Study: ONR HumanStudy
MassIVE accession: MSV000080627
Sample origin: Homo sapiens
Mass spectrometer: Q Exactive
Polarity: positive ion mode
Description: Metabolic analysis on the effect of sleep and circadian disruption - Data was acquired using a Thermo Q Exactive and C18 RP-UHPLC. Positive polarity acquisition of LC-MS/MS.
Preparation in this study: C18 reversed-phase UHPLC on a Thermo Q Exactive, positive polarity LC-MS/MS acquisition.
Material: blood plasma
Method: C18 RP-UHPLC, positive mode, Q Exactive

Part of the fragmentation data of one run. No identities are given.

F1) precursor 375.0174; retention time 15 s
HIGH, 30-100%: 375.017 | MID, 5-30%: 303.032 / 285.021 / 114.893 / 112.896 | LOW, 0-5%: 357.014 / 329.017 / 317.011 / 215.968 / 96.923

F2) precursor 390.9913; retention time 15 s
HIGH, 30-100%: 390.991 | MID, 5-30%: 300.995 / 114.893 / 112.896 | LOW, 0-5%: 372.981 / 332.985 / 319.006 / 302.994 / 301.999 / 235.972

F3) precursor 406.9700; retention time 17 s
HIGH, 30-100%: 406.965 | MID, 5-30%: 348.960 / 316.969 / 247.912 / 235.972 / 114.893 / 112.896 | LOW, 0-5%: 362.975 / 318.973 / 163.953

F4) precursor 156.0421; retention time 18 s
HIGH, 30-100%: 156.042 / 110.071 | MID, 5-30%: 111.075 / 95.060 | LOW, 0-5%: 130.063 / 111.055 / 83.060 / 74.097

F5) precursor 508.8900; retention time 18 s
HIGH, 30-100%: 434.955 / 114.893 / 112.896 | MID, 5-30%: 450.929 / 436.956 / 435.959 / 418.981 / 412.972 / 375.018 / 331.050

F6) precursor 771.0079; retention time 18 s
HIGH, 30-100%: 369.010 / 353.036 / 331.053 / 315.079 / 112.896 | MID, 5-30%: 412.979 / 397.004 / 390.998 / 337.066 / 114.894

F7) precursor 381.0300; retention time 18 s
HIGH, 30-100%: 381.025 / 199.991 | MID, 5-30%: 337.036 / 323.019 / 269.048 / 255.033 / 112.896 / 62.982 | LOW, 0-5%: 203.055 / 132.005

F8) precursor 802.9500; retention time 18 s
HIGH, 30-100%: 353.035 / 331.053 / 315.078 | MID, 5-30%: 428.955 / 412.981 / 390.995 / 375.024 / 369.014 / 316.085 / 112.896

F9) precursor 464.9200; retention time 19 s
HIGH, 30-100%: 428.947 | MID, 5-30%: 430.946 / 429.949 / 418.982 / 390.992 / 375.008 / 369.009 / 231.942 | LOW, 0-5%: 286.982 / 112.897

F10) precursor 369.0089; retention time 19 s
HIGH, 30-100%: 369.009 | MID, 5-30%: 311.003 / 235.972 / 235.024 | LOW, 0-5%: 279.014 / 253.035 / 209.957 / 206.997 / 163.951 / 154.029

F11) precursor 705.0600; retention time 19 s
HIGH, 30-100%: 412.973 / 353.035 / 315.078 | MID, 5-30%: 414.971 / 413.976 / 369.009 / 355.034 / 354.038 / 331.053 | LOW, 0-5%: 316.082

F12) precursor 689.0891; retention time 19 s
HIGH, 30-100%: 353.035 / 315.078 | MID, 5-30%: 396.999 / 355.034 / 354.039 / 337.061 / 331.053 | LOW, 0-5%: 316.082
